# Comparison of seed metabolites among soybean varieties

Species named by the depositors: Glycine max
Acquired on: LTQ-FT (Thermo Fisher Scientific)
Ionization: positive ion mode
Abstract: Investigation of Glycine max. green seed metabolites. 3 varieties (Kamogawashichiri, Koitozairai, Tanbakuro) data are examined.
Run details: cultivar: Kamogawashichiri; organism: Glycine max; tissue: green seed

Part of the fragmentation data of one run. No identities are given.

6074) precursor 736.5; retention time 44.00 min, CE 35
"Product m/z","relative abundance (%)"
"595.5","100"
"596.5","39"

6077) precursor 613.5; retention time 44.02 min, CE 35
"Product m/z","relative abundance (%)"
"323.5","9"
"335.5","16"
"337.4","23"
"451.4","9"
"489.5","18"
"503.4","31"
"521.4","52"
"522.4","17"
"539.5","31"
"540.7","14"
"557.5","13"
"577.6","10"
"595.5","100"
"596.6","38"

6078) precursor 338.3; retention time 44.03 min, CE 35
"Product m/z","relative abundance (%)"
"135.2","6"
"149.2","6"
"163.2","6"
"177.1","5"
"212.2","5"
"226.2","5"
"240.3","8"
"254.2","8"
"268.4","7"
"282.4","7"
"303.4","74"
"304.3","16"
"321.3","100"
"322.3","21"

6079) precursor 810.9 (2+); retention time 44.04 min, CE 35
"Product m/z","relative abundance (%)"
"666.1","16"
"680.1","59"
"681.1","15"
"722.6","17"
"723.6","5"
"736.6","100"
"737.5","13"
"787.9","10"
"788.6","9"
"793.7","8"
"1065.6","8"
"1164.6","18"
"1165.6","13"
"1221.7","9"

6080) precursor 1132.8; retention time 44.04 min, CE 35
"Product m/z","relative abundance (%)"
"665.4","2"
"1043.4","4"
"1083.7","2"
"1101.4","100"
"1102.4","9"

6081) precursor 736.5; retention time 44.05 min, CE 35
"Product m/z","relative abundance (%)"
"595.4","100"
"596.4","36"

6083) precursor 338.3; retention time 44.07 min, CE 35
"Product m/z","relative abundance (%)"
"149.2","8"
"156.2","5"
"163.2","7"
"177.3","5"
"198.2","6"
"226.3","8"
"240.3","7"
"254.2","7"
"268.4","9"
"282.3","5"
"303.4","76"
"304.5","18"
"321.3","100"
"322.4","21"

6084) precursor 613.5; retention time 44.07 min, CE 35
"Product m/z","relative abundance (%)"
"299.3","8"
"335.3","9"
"337.4","14"
"450.3","8"
"489.5","8"
"503.5","17"
"521.5","38"
"522.6","12"
"529.6","9"
"539.4","21"
"557.5","9"
"577.6","8"
"595.5","100"
"596.5","25"

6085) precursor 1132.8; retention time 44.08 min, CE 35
"Product m/z","relative abundance (%)"
"1043.5","4"
"1101.5","100"
"1102.6","5"

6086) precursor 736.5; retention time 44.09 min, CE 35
"Product m/z","relative abundance (%)"
"595.4","100"
"596.4","40"

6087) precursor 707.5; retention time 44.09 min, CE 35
"Product m/z","relative abundance (%)"
"317.2","3"
"521.5","2"
"539.6","3"
"577.6","2"
"595.5","100"
"596.6","19"

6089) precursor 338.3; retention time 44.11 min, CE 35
"Product m/z","relative abundance (%)"
"149.2","7"
"163.0","5"
"177.1","5"
"198.3","5"
"212.2","10"
"226.4","5"
"240.2","8"
"254.4","11"
"268.4","6"
"282.4","7"
"303.4","71"
"304.4","19"
"321.3","100"
"322.3","21"

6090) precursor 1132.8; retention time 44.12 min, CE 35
"Product m/z","relative abundance (%)"
"665.4","5"
"1043.5","4"
"1101.5","100"
"1102.5","4"

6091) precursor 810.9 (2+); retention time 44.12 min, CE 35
"Product m/z","relative abundance (%)"
"666.1","20"
"680.0","54"
"681.0","11"
"722.7","16"
"736.6","100"
"737.6","18"
"788.0","14"
"788.8","9"
"793.3","9"
"1065.5","7"
"1164.6","20"
"1165.7","10"
"1221.6","12"
"1222.6","6"

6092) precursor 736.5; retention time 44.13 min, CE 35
"Product m/z","relative abundance (%)"
"595.4","100"
"596.6","32"

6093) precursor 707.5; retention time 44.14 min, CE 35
"Product m/z","relative abundance (%)"
"317.3","3"
"577.4","3"
"595.4","100"
"596.5","20"

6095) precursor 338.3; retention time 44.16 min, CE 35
"Product m/z","relative abundance (%)"
"135.1","6"
"149.2","6"
"163.1","7"
"212.3","7"
"219.4","5"
"226.3","8"
"240.2","9"
"254.3","9"
"268.3","5"
"282.3","6"
"303.3","73"
"304.4","17"
"321.3","100"
"322.4","21"

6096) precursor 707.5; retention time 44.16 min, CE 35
"Product m/z","relative abundance (%)"
"317.5","4"
"577.6","2"
"595.5","100"
"596.6","31"
"689.2","5"

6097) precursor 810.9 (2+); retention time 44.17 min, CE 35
"Product m/z","relative abundance (%)"
"666.1","15"
"679.8","36"
"680.6","30"
"722.6","15"
"728.6","6"
"736.6","100"
"737.5","21"
"788.2","14"
"793.4","6"
"1065.5","9"
"1066.6","6"
"1164.5","21"
"1165.6","11"
"1221.6","9"

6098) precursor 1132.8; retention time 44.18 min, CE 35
"Product m/z","relative abundance (%)"
"665.5","2"
"892.5","2"
"1043.5","3"
"1101.4","100"
"1102.4","3"

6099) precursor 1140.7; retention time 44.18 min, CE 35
"Product m/z","relative abundance (%)"
"1010.6","5"
"1011.6","3"
"1054.7","3"
"1081.7","100"
"1082.7","66"
"1083.7","24"
"1084.7","8"
"1112.0","4"
"1112.8","2"
"1121.7","44"
"1122.7","23"
"1123.8","7"
"1124.7","4"

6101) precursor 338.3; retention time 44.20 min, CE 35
"Product m/z","relative abundance (%)"
"135.2","7"
"149.2","5"
"163.3","6"
"184.3","6"
"198.2","5"
"205.2","5"
"226.4","5"
"240.2","8"
"254.3","8"
"268.3","7"
"303.3","67"
"304.4","14"
"321.3","100"
"322.4","20"

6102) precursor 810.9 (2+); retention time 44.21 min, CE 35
"Product m/z","relative abundance (%)"
"666.1","17"
"680.1","56"
"681.0","13"
"722.4","8"
"723.1","10"
"736.6","100"
"737.5","19"
"788.1","16"
"793.6","7"
"1065.6","9"
"1164.6","23"
"1165.6","12"
"1221.6","8"
"1222.6","5"

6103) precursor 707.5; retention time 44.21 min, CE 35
"Product m/z","relative abundance (%)"
"317.3","3"
"595.5","100"
"596.6","22"

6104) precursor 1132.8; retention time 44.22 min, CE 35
"Product m/z","relative abundance (%)"
"665.5","2"
"1043.5","2"
"1083.4","2"
"1101.4","100"
"1102.5","4"

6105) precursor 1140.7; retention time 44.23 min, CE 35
"Product m/z","relative abundance (%)"
"1010.7","7"
"1011.6","3"
"1053.6","2"
"1081.7","100"
"1082.7","58"
"1083.6","25"
"1084.7","7"
"1111.8","3"
"1121.7","39"
"1122.6","22"
"1123.7","5"
"1124.8","3"

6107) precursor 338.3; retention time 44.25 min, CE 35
"Product m/z","relative abundance (%)"
"135.1","5"
"149.2","5"
"163.1","6"
"177.1","4"
"184.1","5"
"212.2","5"
"226.2","7"
"240.3","6"
"254.4","6"
"268.3","5"
"303.4","67"
"304.4","15"
"321.3","100"
"322.4","17"

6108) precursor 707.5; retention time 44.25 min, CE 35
"Product m/z","relative abundance (%)"
"317.3","3"
"595.5","100"
"596.6","24"

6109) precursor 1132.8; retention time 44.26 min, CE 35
"Product m/z","relative abundance (%)"
"665.0","2"
"892.4","2"
"1043.4","4"
"1083.6","2"
"1101.5","100"

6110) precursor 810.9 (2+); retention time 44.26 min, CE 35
"Product m/z","relative abundance (%)"
"666.2","27"
"680.1","60"
"681.1","16"
"722.7","26"
"736.6","100"
"737.5","21"
"787.8","8"
"788.6","11"
"793.3","8"
"1065.5","8"
"1164.5","19"
"1165.6","15"
"1221.5","9"
"1222.6","7"

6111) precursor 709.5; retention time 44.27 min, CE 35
"Product m/z","relative abundance (%)"
"317.3","4"
"577.4","3"
"579.5","2"
"595.5","87"
"596.5","77"
"597.5","100"
"598.7","23"
"613.6","3"
"690.6","3"
"691.6","3"

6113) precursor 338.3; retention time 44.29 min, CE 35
"Product m/z","relative abundance (%)"
"135.2","7"
"149.3","8"
"177.3","6"
"191.3","6"
"212.3","8"
"226.3","8"
"240.4","6"
"254.2","9"
"268.2","7"
"282.2","6"
"303.3","73"
"304.4","18"
"321.3","100"
"322.4","22"

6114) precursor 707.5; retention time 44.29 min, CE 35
"Product m/z","relative abundance (%)"
"317.3","5"
"577.5","3"
"595.5","100"
"596.5","20"

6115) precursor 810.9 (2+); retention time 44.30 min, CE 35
"Product m/z","relative abundance (%)"
"666.2","23"
"679.8","56"
"680.5","49"
"681.5","11"
"722.6","23"
"727.8","9"
"736.4","100"
"737.1","77"
"788.1","17"
"793.2","11"
"1065.4","14"
"1164.5","24"
"1165.7","17"
"1221.6","14"

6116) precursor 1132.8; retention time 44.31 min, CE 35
"Product m/z","relative abundance (%)"
"665.5","3"
"1043.6","5"
"1083.5","2"
"1101.4","100"
"1102.4","7"

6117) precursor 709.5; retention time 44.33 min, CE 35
"Product m/z","relative abundance (%)"
"317.2","3"
"318.5","3"
"337.4","2"
"577.5","3"
"578.9","2"
"595.5","98"
"596.5","74"
"597.5","100"
"598.6","19"
"613.7","2"
"689.6","3"
"690.6","2"

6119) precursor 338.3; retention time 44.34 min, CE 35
"Product m/z","relative abundance (%)"
"135.2","6"
"149.2","7"
"163.2","8"
"184.2","5"
"198.2","6"
"226.3","7"
"240.4","8"
"254.3","7"
"268.4","6"
"282.5","5"
"303.3","72"
"304.4","19"
"321.4","100"
"322.4","24"

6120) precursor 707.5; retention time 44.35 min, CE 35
"Product m/z","relative abundance (%)"
"317.2","5"
"577.6","3"
"595.5","100"
"596.5","22"

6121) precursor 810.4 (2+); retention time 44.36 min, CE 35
"Product m/z","relative abundance (%)"
"666.1","18"
"679.8","37"
"680.5","38"
"722.4","8"
"723.3","6"
"736.6","100"
"737.6","21"
"787.9","9"
"788.5","8"
"793.4","6"
"1065.5","10"
"1164.5","13"
"1165.5","10"
"1221.5","10"

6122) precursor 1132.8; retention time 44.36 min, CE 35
"Product m/z","relative abundance (%)"
"665.3","5"
"892.3","2"
"1043.5","5"
"1101.4","100"
"1102.5","6"

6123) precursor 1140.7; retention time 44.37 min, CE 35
"Product m/z","relative abundance (%)"
"914.4","2"
"1010.7","3"
"1011.6","2"
"1053.6","4"
"1081.6","100"
"1082.6","57"
"1083.7","19"
"1084.7","8"
"1111.7","2"
"1121.6","36"
"1122.7","24"
"1123.6","8"
"1124.7","3"

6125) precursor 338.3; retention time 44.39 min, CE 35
"Product m/z","relative abundance (%)"
"135.2","5"
"149.3","7"
"163.1","8"
"177.2","6"
"198.2","5"
"212.3","5"
"226.3","5"
"240.3","6"
"254.3","8"
"268.4","8"
"303.3","68"
"304.4","17"
"321.3","100"
"322.3","22"

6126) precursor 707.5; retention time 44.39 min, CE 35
"Product m/z","relative abundance (%)"
"317.5","3"
"521.7","2"
"577.4","2"
"595.5","100"
"596.5","23"

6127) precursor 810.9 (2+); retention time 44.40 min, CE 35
"Product m/z","relative abundance (%)"
"666.1","19"
"679.7","31"
"680.6","34"
"722.8","19"
"736.6","100"
"737.5","21"
"787.9","9"
"788.5","11"
"793.5","11"
"1065.5","7"
"1164.6","22"
"1165.5","12"
"1221.6","7"
"1222.7","6"

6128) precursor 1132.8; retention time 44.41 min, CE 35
"Product m/z","relative abundance (%)"
"665.3","3"
"1043.4","4"
"1101.5","100"
"1102.5","6"

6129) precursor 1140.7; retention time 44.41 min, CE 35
"Product m/z","relative abundance (%)"
"1010.6","3"
"1011.6","2"
"1053.6","2"
"1054.6","3"
"1081.6","100"
"1082.6","56"
"1083.6","20"
"1084.6","7"
"1111.5","4"
"1112.6","2"
"1121.7","37"
"1122.7","20"
"1123.7","7"
"1124.7","3"

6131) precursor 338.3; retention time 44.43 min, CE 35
"Product m/z","relative abundance (%)"
"135.2","5"
"149.2","6"
"163.2","7"
"177.3","6"
"198.4","5"
"226.3","7"
"240.4","6"
"254.4","10"
"268.3","8"
"282.4","7"
"303.4","71"
"304.4","18"
"321.3","100"
"322.4","24"

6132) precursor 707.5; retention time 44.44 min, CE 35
"Product m/z","relative abundance (%)"
"317.4","3"
"335.2","2"
"539.7","2"
"577.6","2"
"595.4","100"
"596.5","22"
"689.4","2"

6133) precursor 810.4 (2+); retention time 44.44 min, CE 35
"Product m/z","relative abundance (%)"
"666.1","20"
"680.1","60"
"681.1","12"
"722.6","14"
"728.1","8"
"736.6","100"
"737.5","18"
"788.1","11"
"793.1","7"
"994.5","5"
"1065.5","9"
"1164.6","19"
"1165.6","10"
"1221.6","8"

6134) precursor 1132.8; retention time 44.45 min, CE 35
"Product m/z","relative abundance (%)"
"665.3","2"
"1043.3","5"
"1101.5","100"
"1102.5","8"

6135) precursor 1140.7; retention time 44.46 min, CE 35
"Product m/z","relative abundance (%)"
"879.6","2"
"1010.6","7"
"1011.5","2"
"1053.6","3"
"1054.8","3"
"1081.6","100"
"1082.7","55"
"1083.6","17"
"1084.7","6"
"1111.7","3"
"1121.7","37"
"1122.6","26"
"1123.7","9"
"1124.7","2"

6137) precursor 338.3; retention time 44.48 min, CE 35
"Product m/z","relative abundance (%)"
"123.2","5"
"135.2","6"
"149.2","6"
"163.2","6"
"212.3","6"
"226.2","7"
"240.3","7"
"254.3","8"
"268.3","5"
"282.3","5"
"303.4","66"
"304.5","16"
"321.3","100"
"322.4","22"

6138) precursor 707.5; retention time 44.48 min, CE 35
"Product m/z","relative abundance (%)"
"317.3","3"
"521.6","2"
"595.5","100"
"596.5","22"

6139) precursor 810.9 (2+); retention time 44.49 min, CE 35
"Product m/z","relative abundance (%)"
"666.0","20"
"680.1","49"
"681.1","9"
"722.4","11"
"736.6","100"
"737.6","15"
"787.9","9"
"788.7","11"
"793.3","6"
"1065.5","8"
"1164.6","16"
"1165.6","11"
"1221.6","7"
"1222.7","5"

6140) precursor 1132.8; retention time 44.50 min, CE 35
"Product m/z","relative abundance (%)"
"665.3","3"
"1043.4","6"
"1083.7","2"
"1100.8","5"
"1101.5","100"
"1102.4","4"

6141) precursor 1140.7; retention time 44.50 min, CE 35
"Product m/z","relative abundance (%)"
"914.5","3"
"1010.7","4"
"1053.8","3"
"1054.7","3"
"1081.7","100"
"1082.7","56"
"1083.7","23"
"1084.8","7"
"1111.8","3"
"1121.7","36"
"1122.7","19"
"1123.6","7"
"1124.5","2"

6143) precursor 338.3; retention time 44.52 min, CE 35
"Product m/z","relative abundance (%)"
"135.2","6"
"142.1","4"
"149.2","9"
"163.1","6"
"198.2","6"
"226.3","7"
"240.2","8"
"254.2","8"
"268.3","8"
"282.3","5"
"303.4","67"
"304.5","14"
"321.3","100"
"322.4","19"

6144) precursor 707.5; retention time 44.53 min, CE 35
"Product m/z","relative abundance (%)"
"317.3","4"
"577.6","3"
"595.5","100"
"596.5","23"

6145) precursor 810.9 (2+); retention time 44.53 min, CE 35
"Product m/z","relative abundance (%)"
"665.8","19"
"666.6","18"
"679.8","64"
"680.5","67"
"722.4","13"
"723.1","13"
"736.4","100"
"737.1","98"
"738.1","10"
"787.9","19"
"788.7","18"
"1164.6","27"
"1165.6","21"
"1221.6","18"

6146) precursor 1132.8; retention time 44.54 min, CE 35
"Product m/z","relative abundance (%)"
"665.3","2"
"1043.6","2"
"1083.7","2"
"1101.4","100"
"1102.6","4"
